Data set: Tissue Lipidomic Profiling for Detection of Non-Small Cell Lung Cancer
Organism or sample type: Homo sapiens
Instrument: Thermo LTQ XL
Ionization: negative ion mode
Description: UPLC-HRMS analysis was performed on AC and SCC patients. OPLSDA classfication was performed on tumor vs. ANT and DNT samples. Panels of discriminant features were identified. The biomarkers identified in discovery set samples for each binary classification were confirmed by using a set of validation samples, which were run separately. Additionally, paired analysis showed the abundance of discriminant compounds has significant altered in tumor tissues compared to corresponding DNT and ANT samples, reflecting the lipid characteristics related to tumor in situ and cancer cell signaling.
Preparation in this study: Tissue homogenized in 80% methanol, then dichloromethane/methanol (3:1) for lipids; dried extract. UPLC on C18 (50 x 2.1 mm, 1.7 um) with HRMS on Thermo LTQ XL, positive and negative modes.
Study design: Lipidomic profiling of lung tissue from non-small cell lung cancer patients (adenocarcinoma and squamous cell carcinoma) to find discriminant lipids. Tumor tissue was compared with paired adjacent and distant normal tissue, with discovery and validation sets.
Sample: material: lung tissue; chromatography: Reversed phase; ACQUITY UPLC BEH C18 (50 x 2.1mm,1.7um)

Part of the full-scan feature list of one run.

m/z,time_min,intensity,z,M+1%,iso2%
122.0312,4.51,4.2e4,-,-,-
112.0023,4.51,3.2e4,-,-,-
915.5974,4.53,2.0e5,1,65,-
842.5540,4.53,1.9e5,1,49,-
1071.1711,4.53,1.7e5,2,158,-
769.4441,4.53,1.4e5,-,-,-
961.6047,4.53,1.1e5,1,67,-
1191.7715,4.53,1.1e5,1,94,-
734.4749,4.53,8.7e4,-,-,-
795.4422,4.53,8.7e4,-,-,-
740.5225,4.53,8.0e4,1,51,-
129.7467,4.53,5.9e4,-,-,-
123.0072,4.53,5.9e4,-,-,-
182.0176,4.53,5.9e4,-,-,-
163.0022,4.53,3.8e4,-,-,-
810.5050,4.55,1.8e5,1,45,-
789.5748,4.55,1.6e5,-,-,-
969.6087,4.55,1.5e5,-,-,-
686.5312,4.55,1.4e5,1,41,-
741.9016,4.55,1.0e5,2,59,-
925.5197,4.55,7.9e4,-,-,-
150.0010,4.55,4.5e4,-,-,-
186.3886,4.55,3.1e4,-,-,-
313.2379,4.55,3.1e4,-,-,-
744.1389,4.57,1.4e5,-,-,-
816.5389,4.57,1.0e5,-,-,-
737.4941,4.57,7.1e4,-,-,-
688.4913,4.57,5.5e4,-,-,-
1060.1517,4.57,4.8e4,-,-,-
639.4792,4.59,2.6e5,-,-,-
743.1377,4.59,1.9e5,-,-,-
904.5996,4.59,1.2e5,-,-,-
145.0491,4.59,8.3e4,-,-,-
664.4915,4.59,8.1e4,1,65,-
705.4704,4.59,6.9e4,-,-,-
281.2480,4.59,6.2e4,-,-,-
166.0139,4.59,3.0e4,-,-,-
133.9980,4.60,4.5e5,-,-,-
760.4879,4.60,3.1e5,1,45,18
685.5263,4.60,3.1e5,-,-,-
745.1365,4.60,1.2e5,1,61,-
146.0232,4.60,8.9e4,-,-,-
710.4752,4.60,5.3e4,-,-,-
215.1278,4.60,4.9e4,-,-,-
917.6053,4.60,4.7e4,-,-,-
756.4811,4.62,1.6e5,-,-,-
814.5412,4.62,9.3e4,-,-,-
970.6132,4.62,8.8e4,-,-,-
185.0806,4.62,6.6e4,-,-,-
817.5407,4.62,6.1e4,-,-,-
243.0614,4.62,5.0e4,-,-,-
279.2320,4.62,4.2e4,-,-,-
155.0348,4.62,4.1e4,-,-,-
578.4524,4.62,3.9e4,-,-,-
866.5170,4.62,3.7e4,-,-,-
159.0015,4.62,3.4e4,-,-,-
130.0857,4.62,3.1e4,-,-,-
789.1434,4.64,2.9e5,1,74,64
792.5387,4.64,1.3e5,-,-,-
521.0809,4.64,1.1e5,-,-,-
122.0060,4.64,3.5e4,-,-,-
138.0082,4.64,3.3e4,-,-,-
220.3810,4.64,2.9e4,-,-,-
900.5746,4.66,2.6e5,1,75,19
834.5647,4.66,6.5e4,-,-,-
884.5795,4.66,5.2e4,-,-,-
186.0044,4.66,2.7e4,-,-,-
749.5444,4.68,1.9e5,1,61,-
559.4719,4.68,8.0e4,-,-,-
949.5045,4.68,6.8e4,-,-,-
868.5704,4.68,6.1e4,-,-,-
757.4828,4.68,5.8e4,-,-,-
460.3296,4.68,3.9e4,-,-,-
136.0330,4.68,3.8e4,-,-,-
149.0453,4.68,3.7e4,-,-,-
195.0497,4.68,3.0e4,-,-,-
786.5300,4.70,1.5e5,-,-,-
827.5532,4.70,1.4e5,-,-,-
640.4819,4.70,6.9e4,-,-,-
128.1922,4.70,2.7e4,-,-,-
878.2148,4.72,2.2e5,1,78,38
751.5215,4.72,1.2e5,-,-,-
127.9696,4.72,9.0e4,-,-,-
793.5402,4.72,7.6e4,-,-,-
127.9667,4.72,7.3e4,-,-,-
194.0095,4.72,5.6e4,-,-,-
1086.1621,4.72,4.3e4,-,-,-
112.9976,4.72,4.1e4,-,-,-
175.0247,4.72,3.4e4,-,-,-
877.2138,4.74,2.4e5,-,-,-
239.0587,4.74,1.9e5,-,-,-
548.4071,4.74,1.2e5,1,32,-
778.5595,4.74,1.1e5,1,63,-
165.0394,4.74,8.3e4,-,-,-
128.0810,4.74,6.7e4,-,-,-
872.4453,4.74,5.7e4,-,-,-
149.0229,4.74,5.2e4,-,-,-
128.0784,4.74,4.3e4,-,-,-
162.9812,4.74,3.5e4,-,-,-
109.0391,4.74,3.0e4,-,-,-
